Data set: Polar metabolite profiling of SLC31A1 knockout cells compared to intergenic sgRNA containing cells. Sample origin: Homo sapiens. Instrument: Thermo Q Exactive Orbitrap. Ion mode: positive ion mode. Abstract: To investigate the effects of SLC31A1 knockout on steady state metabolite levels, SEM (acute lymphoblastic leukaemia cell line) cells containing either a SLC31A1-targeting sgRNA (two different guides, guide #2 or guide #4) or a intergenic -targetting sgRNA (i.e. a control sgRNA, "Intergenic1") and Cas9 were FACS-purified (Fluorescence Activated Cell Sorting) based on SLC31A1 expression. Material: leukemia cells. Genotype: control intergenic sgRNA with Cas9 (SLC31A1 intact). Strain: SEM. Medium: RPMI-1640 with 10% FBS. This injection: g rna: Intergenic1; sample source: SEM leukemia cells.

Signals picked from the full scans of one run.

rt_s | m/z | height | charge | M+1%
242 | 189.123 | 1.1e5 | - | -
242 | 136.039 | 1.1e5 | - | -
243 | 140.082 | 8.0e5 | - | -
243 | 73.076 | 6.8e5 | - | -
243 | 112.087 | 5.6e5 | - | -
243 | 179.092 | 4.5e5 | - | -
243 | 136.087 | 4.3e5 | - | -
243 | 152.082 | 3.7e5 | - | -
243 | 98.071 | 3.5e5 | - | -
243 | 163.098 | 3.5e5 | - | -
243 | 168.113 | 2.6e5 | - | -
243 | 252.108 | 1.3e5 | - | -
243 | 218.082 | 1.1e5 | - | -
243 | 196.108 | 1.1e5 | - | -
243 | 180.102 | 1.1e5 | - | -
244 | 213.087 | 7.6e5 | - | -
244 | 151.086 | 1.9e5 | - | -
245 | 445.735 | 2.8e5 | - | -
246 | 176.092 | 8.3e5 | 1 | 11
246 | 230.066 | 4.2e5 | 1 | 12
246 | 180.983 | 1.4e5 | - | -
246 | 373.246 | 1.4e5 | - | -
247 | 336.023 | 9.8e5 | - | -
247 | 335.106 | 1.3e5 | - | -
249 | 215.066 | 2.2e5 | - | -
249 | 447.941 | 2.0e5 | - | -
249 | 167.045 | 1.3e5 | - | -
249 | 110.060 | 1.1e5 | - | -
250 | 469.202 | 2.5e5 | - | -
250 | 112.050 | 2.0e5 | - | -
250 | 158.190 | 1.5e5 | - | -
251 | 445.926 | 3.1e5 | - | -
251 | 446.046 | 1.9e5 | - | -
251 | 219.076 | 1.9e5 | - | -
251 | 199.071 | 1.6e5 | - | -
252 | 200.092 | 1.7e5 | - | -
252 | 259.081 | 1.6e5 | - | -
253 | 237.039 | 1.8e5 | - | -
253 | 113.023 | 1.4e5 | - | -
253 | 162.055 | 1.4e5 | - | -
254 | 843.945 | 4.8e5 | - | -
254 | 173.044 | 4.7e5 | - | -
254 | 161.038 | 4.5e5 | - | -
254 | 217.104 | 4.0e5 | - | -
254 | 446.235 | 2.1e5 | - | -
254 | 145.072 | 1.5e5 | - | -
254 | 272.076 | 1.2e5 | - | -
256 | 143.027 | 6.8e5 | - | -
256 | 90.108 | 1.9e5 | - | -
256 | 155.034 | 1.8e5 | - | -
256 | 420.332 | 1.5e5 | - | -
256 | 203.055 | 1.3e5 | - | -
256 | 338.342 | 1.2e5 | - | -
257 | 114.055 | 2.1e5 | - | -
257 | 191.093 | 1.9e5 | - | -
257 | 127.032 | 1.8e5 | - | -
258 | 140.082 | 1.1e6 | - | -
258 | 137.082 | 1.1e6 | - | -
258 | 154.097 | 9.0e5 | - | -
258 | 151.098 | 7.9e5 | - | -
258 | 481.048 | 7.6e5 | - | -
258 | 136.087 | 6.7e5 | - | -
258 | 155.092 | 5.7e5 | - | -
258 | 194.104 | 4.7e5 | - | -
258 | 169.108 | 4.6e5 | - | -
258 | 126.066 | 4.6e5 | - | -
258 | 337.031 | 4.5e5 | - | -
258 | 181.108 | 4.4e5 | - | -
258 | 167.093 | 4.3e5 | - | -
258 | 156.077 | 4.2e5 | - | -
258 | 138.102 | 4.1e5 | - | -
258 | 139.098 | 4.0e5 | - | -
258 | 123.066 | 3.9e5 | - | -
258 | 175.098 | 3.9e5 | - | -
258 | 166.097 | 3.8e5 | - | -
258 | 152.082 | 3.7e5 | - | -
258 | 163.098 | 3.6e5 | - | -
258 | 170.092 | 3.6e5 | - | -
258 | 130.097 | 3.5e5 | - | -
258 | 193.108 | 3.5e5 | - | -
258 | 208.119 | 3.3e5 | - | -
258 | 122.071 | 3.2e5 | - | -
258 | 206.103 | 3.1e5 | - | -
258 | 149.082 | 3.1e5 | - | -
258 | 141.077 | 3.1e5 | - | -
258 | 126.102 | 3.0e5 | - | -
258 | 168.113 | 3.0e5 | - | -
258 | 164.093 | 3.0e5 | - | -
258 | 139.086 | 2.7e5 | - | -
258 | 165.077 | 2.6e5 | - | -
258 | 128.082 | 2.6e5 | - | -
258 | 131.081 | 2.5e5 | - | -
258 | 178.109 | 2.5e5 | - | -
258 | 195.088 | 2.5e5 | - | -
258 | 197.103 | 2.4e5 | - | -
258 | 153.077 | 2.3e5 | - | -
258 | 309.065 | 2.3e5 | - | -
258 | 182.092 | 2.3e5 | - | -
258 | 150.103 | 2.3e5 | - | -
258 | 148.087 | 2.2e5 | - | -
